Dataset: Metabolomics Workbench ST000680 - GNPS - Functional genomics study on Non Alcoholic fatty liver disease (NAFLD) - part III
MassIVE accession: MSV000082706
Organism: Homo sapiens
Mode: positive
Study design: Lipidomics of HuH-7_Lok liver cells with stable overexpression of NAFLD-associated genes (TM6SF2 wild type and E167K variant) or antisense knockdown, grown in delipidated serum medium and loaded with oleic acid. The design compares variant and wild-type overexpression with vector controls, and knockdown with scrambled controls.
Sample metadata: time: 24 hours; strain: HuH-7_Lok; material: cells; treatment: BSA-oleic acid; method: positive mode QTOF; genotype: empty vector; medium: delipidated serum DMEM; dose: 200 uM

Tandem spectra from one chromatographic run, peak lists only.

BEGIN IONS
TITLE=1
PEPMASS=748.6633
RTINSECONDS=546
748.6623 100
731.6387 13
730.6981 4
713.6384 11
547.4747 2
505.4223 2
494.4962 4
491.4133 2
477.3882 3
451.3730 4
449.4049 2
449.3568 3
448.3779 2
425.3882 2
423.3685 9
340.2932 2
311.2692 2
184.0724 3
END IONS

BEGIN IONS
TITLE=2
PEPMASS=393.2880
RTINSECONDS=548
310.1725 3
297.9158 4
281.1736 7
281.1630 4
280.1551 3
262.1501 3
169.0414 8
168.0361 15
167.0348 14
151.0285 54
150.0262 96
149.0234 100
121.0293 3
113.1322 8
71.0896 6
END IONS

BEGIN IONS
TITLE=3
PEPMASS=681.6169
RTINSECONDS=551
681.6218 100
664.4575 66
608.3908 22
552.3335 12
551.3219 3
496.2700 9
495.2647 4
440.2046 2
425.3745 4
END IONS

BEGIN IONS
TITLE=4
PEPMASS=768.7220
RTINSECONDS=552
627.5345 100
341.3083 12
88.1152 4
END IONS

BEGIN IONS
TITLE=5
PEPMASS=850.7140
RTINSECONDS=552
833.7187 13
815.7147 67
797.6985 8
605.5159 16
603.5351 40
591.5218 19
589.5187 29
579.4909 28
578.5192 13
577.5173 100
575.5062 66
563.5013 30
561.4869 12
559.4679 12
551.4557 54
550.4910 11
549.4868 35
533.4552 13
END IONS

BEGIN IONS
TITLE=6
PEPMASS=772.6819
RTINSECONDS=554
755.6583 25
754.7062 100
737.6396 26
641.6135 3
631.5627 9
522.5306 11
520.5038 4
502.4936 16
449.3945 15
431.2730 3
423.3876 5
363.2990 4
264.2685 17
184.0723 9
END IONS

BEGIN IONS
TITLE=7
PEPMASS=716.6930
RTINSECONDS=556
716.6879 100
714.3922 2
699.6032 4
699.5684 2
681.5739 1
639.6182 1
609.2725 1
606.5425 1
601.5206 1
575.5321 1
575.5021 7
503.3185 1
370.3520 1
339.2869 1
59.0623 14
END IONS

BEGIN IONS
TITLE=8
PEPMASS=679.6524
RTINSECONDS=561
661.6666 100
660.6673 4
643.6591 6
292.2980 5
265.2718 8
264.2696 13
END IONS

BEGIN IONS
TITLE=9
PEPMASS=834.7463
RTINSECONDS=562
817.6942 18
651.5252 5
603.5355 90
589.4928 6
577.5165 32
575.5040 100
563.4623 25
561.4532 13
551.4984 16
550.4898 9
549.4852 90
548.4745 7
547.4712 12
537.4501 13
535.4343 52
523.4608 10
521.4477 11
339.2907 6
END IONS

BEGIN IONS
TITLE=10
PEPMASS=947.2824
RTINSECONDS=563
947.2775 100
944.7428 1
630.5339 1
59.0623 3
END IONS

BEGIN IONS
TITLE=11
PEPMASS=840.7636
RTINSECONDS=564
840.7631 58
823.7376 16
805.7223 9
567.4934 6
566.4849 3
551.5037 100
549.4880 63
521.4504 4
END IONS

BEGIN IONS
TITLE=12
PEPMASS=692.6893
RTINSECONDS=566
692.6924 32
674.6759 100
656.6714 6
656.6492 4
577.5163 10
414.2714 49
413.2659 33
320.3319 4
306.3164 5
302.1434 9
301.1391 12
292.2997 14
278.2841 11
END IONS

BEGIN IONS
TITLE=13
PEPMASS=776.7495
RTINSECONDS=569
776.7431 100
758.7382 19
603.5369 2
561.4883 3
547.4713 3
540.5350 11
533.4554 5
522.5245 33
520.5065 3
519.4412 3
512.5037 4
507.4393 5
505.4265 8
504.5160 3
494.4928 13
479.4095 4
477.3917 6
284.2969 3
END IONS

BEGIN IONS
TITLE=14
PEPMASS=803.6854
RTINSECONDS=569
803.6951 100
785.7569 18
768.6667 3
562.4954 6
560.4763 3
548.4921 4
539.5293 5
532.4509 3
531.4344 3
523.5405 4
523.5223 6
522.5289 7
521.5115 24
520.5065 11
507.4436 3
506.4474 3
506.4299 3
413.2669 31
END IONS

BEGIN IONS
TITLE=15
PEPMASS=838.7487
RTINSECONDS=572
838.7406 100
821.7337 4
593.5134 4
579.5280 8
578.5237 3
575.5065 2
569.4498 2
565.4829 54
551.5034 26
547.4720 2
537.4521 5
523.4733 6
493.4255 9
END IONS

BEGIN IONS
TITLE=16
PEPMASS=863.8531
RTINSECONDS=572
863.8504 100
846.7236 13
828.7101 5
776.7523 5
604.5387 45
603.5364 16
592.4915 5
591.5136 13
578.5189 11
577.5174 8
576.5045 12
575.5018 7
565.4843 6
564.4702 22
563.4789 16
550.4926 13
549.4840 8
88.1131 10
END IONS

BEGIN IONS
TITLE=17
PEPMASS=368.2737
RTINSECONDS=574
351.2517 5
351.2366 7
333.2722 7
125.0988 3
89.1166 41
88.1141 100
88.0754 5
END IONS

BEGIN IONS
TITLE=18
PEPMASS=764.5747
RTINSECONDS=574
747.6502 8
603.5363 26
577.5207 10
575.5048 32
549.4888 28
547.4734 52
521.4570 55
519.4421 35
495.4405 3
493.4257 100
491.4108 17
467.4107 13
465.3947 76
END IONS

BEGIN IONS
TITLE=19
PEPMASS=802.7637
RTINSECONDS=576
802.7542 89
784.7537 100
559.4762 4
547.4720 9
540.5372 8
533.4562 9
531.4429 6
522.5264 23
520.5078 8
505.4276 3
502.4985 19
264.2692 20
END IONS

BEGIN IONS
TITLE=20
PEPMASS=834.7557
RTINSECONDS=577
817.7396 35
817.6926 6
577.5132 9
575.4929 6
561.4489 4
551.5024 10
549.4866 100
547.4683 7
535.4888 19
534.4872 14
523.4651 12
521.4525 15
313.2748 4
88.1132 9
END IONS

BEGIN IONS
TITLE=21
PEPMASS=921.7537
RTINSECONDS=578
921.7585 100
904.8062 14
886.7953 26
632.5699 2
604.5385 62
603.5351 33
576.5070 2
END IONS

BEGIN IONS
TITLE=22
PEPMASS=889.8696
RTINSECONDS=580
889.8638 100
872.7482 31
802.7790 8
784.7620 9
630.5554 35
629.5514 17
604.5372 51
603.5392 28
590.4856 29
589.4864 16
578.5217 25
577.5178 13
576.5102 13
575.5021 9
564.4726 9
550.4907 20
549.4857 11
88.1125 9
END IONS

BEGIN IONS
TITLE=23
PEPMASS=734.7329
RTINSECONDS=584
734.7349 100
716.7256 58
698.7177 3
369.3525 4
368.3882 5
366.3745 2
350.3738 2
184.0728 32
END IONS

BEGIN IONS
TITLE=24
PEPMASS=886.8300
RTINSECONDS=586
869.7222 40
851.7115 15
615.4991 5
603.5343 100
602.5202 3
601.5172 28
599.5016 4
589.4849 4
587.4647 15
577.5185 11
575.5032 83
573.4870 10
569.4562 5
339.2899 19
311.2573 4
88.1132 16
END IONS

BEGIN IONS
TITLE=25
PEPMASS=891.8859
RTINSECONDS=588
891.8817 100
874.7566 4
856.7492 1
804.7776 9
621.4880 1
618.5171 2
604.5339 8
603.5349 3
592.5004 8
591.4980 5
578.5205 11
577.5176 6
576.5025 2
575.5023 1
574.4926 2
547.4725 2
522.5239 2
88.1130 12
END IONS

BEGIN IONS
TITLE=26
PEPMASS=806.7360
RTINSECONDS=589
788.7725 91
575.4952 25
563.4954 35
562.4866 26
549.4785 27
547.4648 22
542.5414 26
541.5361 24
537.4744 100
536.4758 85
535.4650 68
534.4610 44
524.5291 76
523.5240 71
522.5274 26
509.4487 26
507.4353 34
506.4286 31
END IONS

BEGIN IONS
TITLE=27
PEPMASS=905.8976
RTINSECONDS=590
905.8907 100
888.7661 11
847.7092 4
847.6691 14
823.6762 38
804.7812 5
636.5059 4
618.5209 3
606.5266 10
605.5466 20
604.5388 18
603.5293 10
602.5296 3
592.5398 5
560.4737 17
559.4706 11
102.1270 8
88.1131 5
END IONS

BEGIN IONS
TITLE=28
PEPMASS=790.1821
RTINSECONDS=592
773.6901 6
649.5132 10
605.5494 12
575.5147 11
573.4855 18
549.4875 9
547.4693 35
545.4720 6
545.4562 9
521.4893 9
521.4526 100
519.4452 12
519.4301 22
517.4240 18
493.4276 11
491.4077 7
491.3895 5
184.0774 20
END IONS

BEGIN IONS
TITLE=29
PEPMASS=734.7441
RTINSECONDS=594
734.7404 29
716.7295 100
698.7172 9
478.4282 4
452.4082 6
376.3895 4
366.3758 4
348.3631 23
184.0726 49
END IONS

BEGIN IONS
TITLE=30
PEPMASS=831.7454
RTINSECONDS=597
814.7040 18
813.7869 15
576.5051 56
575.5023 22
574.4927 18
564.5042 17
562.4894 100
561.4886 45
560.4755 39
559.4725 16
546.4597 19
545.4554 9
534.4583 16
533.4548 9
532.4423 23
531.4457 13
522.4572 11
508.4403 12
END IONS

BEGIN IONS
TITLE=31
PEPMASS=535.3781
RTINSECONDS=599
535.3762 100
517.3726 2
517.3482 2
503.3462 3
485.3561 2
453.3137 2
285.2604 2
283.2423 2
263.1260 2
237.1112 2
231.1029 1
221.1157 1
215.1778 2
197.0803 25
189.1609 2
161.1291 2
135.1153 2
95.0840 2
END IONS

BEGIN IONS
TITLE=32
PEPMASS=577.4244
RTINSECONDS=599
577.4262 100
575.6738 1
559.4102 4
545.4030 3
495.3401 1
313.2825 2
301.1732 1
265.2536 3
251.1322 3
239.2426 2
237.1159 3
231.2116 3
217.1960 1
197.0813 25
181.0791 3
149.1311 1
END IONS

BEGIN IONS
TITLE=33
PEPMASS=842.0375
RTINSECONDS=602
837.7001 19
825.6730 11
601.5260 11
582.5621 11
575.4971 48
573.4860 100
571.4805 19
571.4548 7
563.5114 9
554.5057 17
553.5081 10
545.4630 12
543.4473 7
519.4360 15
233.1846 10
107.0465 8
89.1164 15
88.1125 23
END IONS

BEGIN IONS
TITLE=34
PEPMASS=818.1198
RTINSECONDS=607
801.7025 4
799.6750 7
603.5550 3
577.5136 6
575.5010 19
573.4937 15
573.4639 4
551.5170 7
549.4866 100
547.4677 41
545.4561 20
521.4562 13
519.4679 4
519.4390 21
517.4136 5
495.4378 3
339.3055 6
313.2722 10
END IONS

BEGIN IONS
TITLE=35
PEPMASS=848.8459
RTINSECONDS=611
831.7356 30
605.5408 50
604.5379 38
603.5280 38
602.5226 23
579.5251 10
578.5213 9
577.5085 100
576.5055 94
575.4997 56
574.4913 22
551.4935 58
550.4900 58
549.4785 88
548.4748 83
547.4720 38
522.4601 8
340.2935 8
END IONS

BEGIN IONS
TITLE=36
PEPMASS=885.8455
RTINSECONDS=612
868.7454 67
867.8348 29
616.5358 36
615.5339 15
614.5212 52
613.5186 22
600.5050 19
590.5182 18
588.5059 26
587.4995 14
586.4894 52
585.4868 26
576.5071 100
575.5023 62
564.5077 23
563.5050 13
562.4905 73
561.4883 47
END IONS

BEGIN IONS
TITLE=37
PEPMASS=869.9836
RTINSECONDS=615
867.9550 12
853.7217 35
852.6956 7
627.5378 12
603.5689 7
603.5385 60
601.5153 100
599.5026 24
597.4965 11
587.5026 13
575.4951 23
573.5043 15
573.4758 13
571.4722 33
549.4854 15
547.4693 58
233.1886 36
88.1128 12
END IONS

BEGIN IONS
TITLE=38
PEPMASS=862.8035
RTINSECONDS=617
845.7445 27
605.5405 34
604.5352 29
603.5270 27
602.5211 15
591.5241 64
590.5206 50
589.5118 31
588.5067 12
577.5093 57
576.5064 48
575.5014 20
565.5088 45
564.5057 39
563.4952 100
562.4901 84
561.4844 29
551.4912 10
END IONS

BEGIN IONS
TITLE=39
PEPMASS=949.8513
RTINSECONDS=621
946.7657 4
932.7785 35
676.5394 4
652.5383 4
650.5220 53
649.5186 24
628.5392 7
626.5176 14
625.5184 6
624.5042 4
604.5377 100
603.5349 60
602.5214 5
601.5203 3
340.2938 3
339.2892 7
312.2411 3
311.2380 6
END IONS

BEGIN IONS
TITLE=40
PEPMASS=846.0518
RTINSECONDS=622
829.7568 3
758.5558 13
603.5417 26
601.5110 16
577.5192 100
576.5059 21
575.5029 68
574.4886 17
573.4927 33
573.4668 8
563.4986 25
549.4932 11
547.4743 69
547.4400 8
523.4608 19
521.4476 5
311.2568 10
239.2318 4
END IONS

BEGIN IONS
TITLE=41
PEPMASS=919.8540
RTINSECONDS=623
919.8492 100
615.8990 8
614.8940 26
613.8876 13
612.8876 1
606.5521 2
605.5450 1
89.1162 2
88.1131 20
END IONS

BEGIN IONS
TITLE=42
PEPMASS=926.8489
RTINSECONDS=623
909.7816 79
891.7725 10
657.5732 11
656.5677 8
655.5584 8
629.5424 36
628.5381 29
627.5287 71
626.5239 45
625.5179 14
605.5408 54
604.5374 54
603.5284 100
602.5222 75
601.5173 30
577.5145 8
340.2927 14
339.2892 15
END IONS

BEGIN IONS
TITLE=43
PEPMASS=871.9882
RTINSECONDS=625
855.7485 6
627.5423 8
604.5311 6
603.5278 100
602.5408 12
601.5455 6
601.5073 26
599.4998 9
577.5192 15
575.5026 19
574.4853 11
573.5187 6
573.4868 75
571.4458 6
549.4920 23
548.4691 9
311.2578 7
289.2471 8
END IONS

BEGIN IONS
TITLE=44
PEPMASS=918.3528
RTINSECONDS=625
918.3521 100
614.8950 12
613.8909 93
612.8865 12
END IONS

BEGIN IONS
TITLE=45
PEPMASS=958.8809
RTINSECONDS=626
958.8781 100
102.1280 24
88.1131 4
END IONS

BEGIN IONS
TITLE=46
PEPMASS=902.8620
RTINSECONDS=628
885.7798 58
867.7702 13
631.5562 26
630.5532 22
629.5444 17
628.5377 9
605.5391 89
604.5358 87
603.5248 100
602.5206 89
601.5180 46
579.5240 17
578.5214 17
577.5112 28
576.5058 24
575.5033 9
340.2927 14
339.2893 14
END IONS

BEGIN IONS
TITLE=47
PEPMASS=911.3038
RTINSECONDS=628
911.3032 100
908.8635 6
905.7647 67
893.8104 4
892.7792 4
657.5505 5
649.5259 5
628.5322 20
627.5690 4
623.5306 4
612.8880 12
611.8738 19
609.8549 12
608.8625 25
607.8611 12
607.8325 5
606.8489 19
289.2493 4
END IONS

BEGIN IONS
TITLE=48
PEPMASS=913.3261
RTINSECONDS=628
913.3189 62
896.7750 24
895.8649 9
895.7720 14
639.5301 12
627.5297 22
625.5244 10
614.5209 32
613.5169 59
608.8500 9
604.5373 38
603.5305 69
591.5391 14
590.5239 38
589.5143 100
578.5209 19
577.5190 39
339.2889 13
END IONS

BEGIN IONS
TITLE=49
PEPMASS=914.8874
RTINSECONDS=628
897.7879 25
896.8805 26
879.7766 4
650.6428 18
643.5671 5
632.6329 50
629.5502 21
627.5310 7
617.5465 14
615.5333 100
614.5243 4
605.5404 6
604.5407 6
603.5344 50
601.5175 10
591.5269 13
590.5221 7
589.5195 24
END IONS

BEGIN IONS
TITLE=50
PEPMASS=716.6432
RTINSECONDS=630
699.6024 6
575.5140 5
575.4952 7
371.3596 62
370.3541 100
369.3534 47
161.1297 4
END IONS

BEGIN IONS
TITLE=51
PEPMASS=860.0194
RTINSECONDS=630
605.5511 12
604.5464 10
603.5339 79
602.5134 3
577.5198 100
575.4793 5
552.5173 5
529.4843 7
313.2710 4
239.2375 3
END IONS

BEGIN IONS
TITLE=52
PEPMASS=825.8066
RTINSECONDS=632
580.5361 13
579.5322 5
552.5071 100
551.5044 49
524.4778 11
523.4713 7
END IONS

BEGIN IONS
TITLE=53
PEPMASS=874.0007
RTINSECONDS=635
605.5384 7
604.5406 76
603.5386 56
603.5165 7
602.5187 11
601.5035 35
579.5607 11
577.5375 14
577.5126 66
576.5084 14
575.5350 11
575.5024 100
574.4827 39
573.4792 18
551.5334 11
551.5052 54
550.4963 11
339.2842 11
END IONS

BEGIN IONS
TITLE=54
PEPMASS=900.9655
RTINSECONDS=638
883.7735 21
865.7651 5
631.5681 5
629.5486 11
627.5349 25
603.5350 61
601.5190 87
577.5190 100
575.5040 9
339.2894 9
313.2739 6
289.2520 7
271.2433 4
END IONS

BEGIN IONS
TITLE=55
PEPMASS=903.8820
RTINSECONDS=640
900.9348 5
886.7950 28
868.7839 4
632.5705 6
630.5543 26
629.5505 13
606.5490 21
605.5536 12
604.5368 100
603.5331 77
602.5231 12
601.5195 6
578.5224 28
577.5194 18
576.5077 4
552.5069 3
339.2902 5
265.2530 6
END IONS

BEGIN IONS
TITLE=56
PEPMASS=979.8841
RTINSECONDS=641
962.8264 84
944.8135 8
680.5690 48
679.5654 20
658.5865 9
656.5702 100
655.5666 51
654.5549 13
632.5681 20
631.5659 11
630.5546 34
629.5511 19
628.5393 31
627.5353 18
606.5506 8
604.5407 9
602.5242 9
339.2894 10
END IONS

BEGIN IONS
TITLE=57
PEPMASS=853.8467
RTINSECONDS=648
608.5666 4
580.5388 100
579.5341 48
552.5074 66
551.5035 36
END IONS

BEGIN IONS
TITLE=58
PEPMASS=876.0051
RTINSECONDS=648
858.7701 9
605.5516 4
604.5396 51
603.5369 40
602.5397 5
602.5109 4
601.5135 4
578.5240 16
577.5194 49
576.5043 100
575.5015 46
550.4859 4
END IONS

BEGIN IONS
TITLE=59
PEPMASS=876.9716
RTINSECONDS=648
605.5490 5
603.5347 49
577.5187 100
575.5010 5
END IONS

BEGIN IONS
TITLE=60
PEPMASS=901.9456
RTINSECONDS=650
885.7843 4
884.7786 11
631.5675 4
630.5493 8
629.5565 5
628.5388 6
604.5345 39
603.5331 100
602.5222 49
601.5217 23
578.5228 22
577.5197 14
576.5092 7
339.2881 5
265.2531 3
END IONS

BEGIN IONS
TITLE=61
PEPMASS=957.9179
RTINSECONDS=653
940.8441 64
922.8324 13
684.6031 18
660.6035 17
658.5856 100
657.5830 63
656.5715 20
655.5668 9
632.5707 62
631.5688 38
630.5554 56
629.5517 35
606.5552 23
605.5524 14
604.5401 51
603.5366 33
602.5259 10
578.5242 13
END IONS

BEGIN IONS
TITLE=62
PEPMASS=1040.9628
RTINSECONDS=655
1040.9542 100
695.5576 2
102.1282 16
END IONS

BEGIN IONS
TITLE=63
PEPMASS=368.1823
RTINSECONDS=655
285.2549 20
257.2145 10
243.2009 14
233.2254 18
229.1928 36
215.1677 7
203.1789 9
175.1523 24
161.1431 11
161.1362 4
161.1256 11
91.0602 11
89.1164 60
88.1151 100
END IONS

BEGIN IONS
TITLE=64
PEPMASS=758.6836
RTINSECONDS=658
758.6793 44
741.6645 11
741.6350 6
383.3673 100
381.3510 13
369.3526 20
359.2899 7
313.2864 10
301.2894 17
287.2722 5
257.2230 4
184.0733 66
175.1439 4
END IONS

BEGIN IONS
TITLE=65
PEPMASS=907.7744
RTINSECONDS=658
904.9504 4
890.8273 6
662.6151 4
634.5849 54
633.5822 30
608.5679 68
607.5655 48
606.5530 100
605.5495 75
580.5383 35
579.5349 23
578.5236 27
577.5198 17
552.5078 11
551.5045 7
END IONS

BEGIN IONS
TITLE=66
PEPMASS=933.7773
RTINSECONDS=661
916.8434 23
688.6337 10
662.6190 14
661.6161 42
660.6007 54
659.5981 30
634.5839 100
633.5812 74
632.5695 67
631.5662 46
606.5528 70
605.5501 51
604.5388 51
603.5355 35
578.5225 49
577.5190 37
550.4916 13
549.4892 9
END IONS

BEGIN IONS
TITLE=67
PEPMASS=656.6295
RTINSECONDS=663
656.6260 17
383.3683 19
369.3507 100
301.2858 5
END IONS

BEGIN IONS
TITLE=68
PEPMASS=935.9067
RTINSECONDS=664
918.8536 10
664.6230 9
663.6210 11
662.6084 24
661.6039 21
636.5934 79
635.5905 100
634.5842 73
633.5751 46
632.5700 16
608.5605 24
607.5587 32
606.5490 41
605.5433 45
604.5385 24
580.5292 10
579.5262 16
578.5199 11
END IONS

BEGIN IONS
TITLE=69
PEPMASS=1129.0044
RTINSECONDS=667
1129.0093 100
1111.9788 3
883.7664 3
857.7670 7
855.7451 8
837.7184 1
829.7256 17
811.7159 2
605.5361 1
604.5449 1
603.5314 13
601.5172 7
577.5162 11
575.4992 20
573.4921 7
549.4868 5
547.4722 7
339.2908 1
END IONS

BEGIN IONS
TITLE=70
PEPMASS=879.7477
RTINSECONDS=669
606.5509 94
605.5405 54
604.5479 6
597.4903 6
580.5369 100
579.5306 68
578.5217 89
577.5194 46
552.4999 4
END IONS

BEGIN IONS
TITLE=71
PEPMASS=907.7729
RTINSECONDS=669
907.7811 100
904.8747 1
890.8206 1
634.5861 6
633.5781 3
625.5154 3
608.5695 13
607.5652 7
606.5548 24
605.5500 12
603.5315 2
580.5374 3
579.5353 1
578.5219 4
577.5201 2
END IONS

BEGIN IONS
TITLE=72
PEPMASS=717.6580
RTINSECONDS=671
717.6584 100
676.5922 10
576.5013 16
497.4309 5
383.3706 26
381.3610 4
370.3569 19
369.3636 11
335.2975 3
313.2895 3
301.2859 4
287.2707 15
184.0682 8
161.1348 5
END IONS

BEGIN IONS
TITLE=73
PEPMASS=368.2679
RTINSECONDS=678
368.2734 44
323.3143 4
199.9715 7
147.1105 5
90.1215 12
89.1164 51
88.1136 100
END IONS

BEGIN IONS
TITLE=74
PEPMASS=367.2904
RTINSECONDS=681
89.1159 33
88.1129 100
END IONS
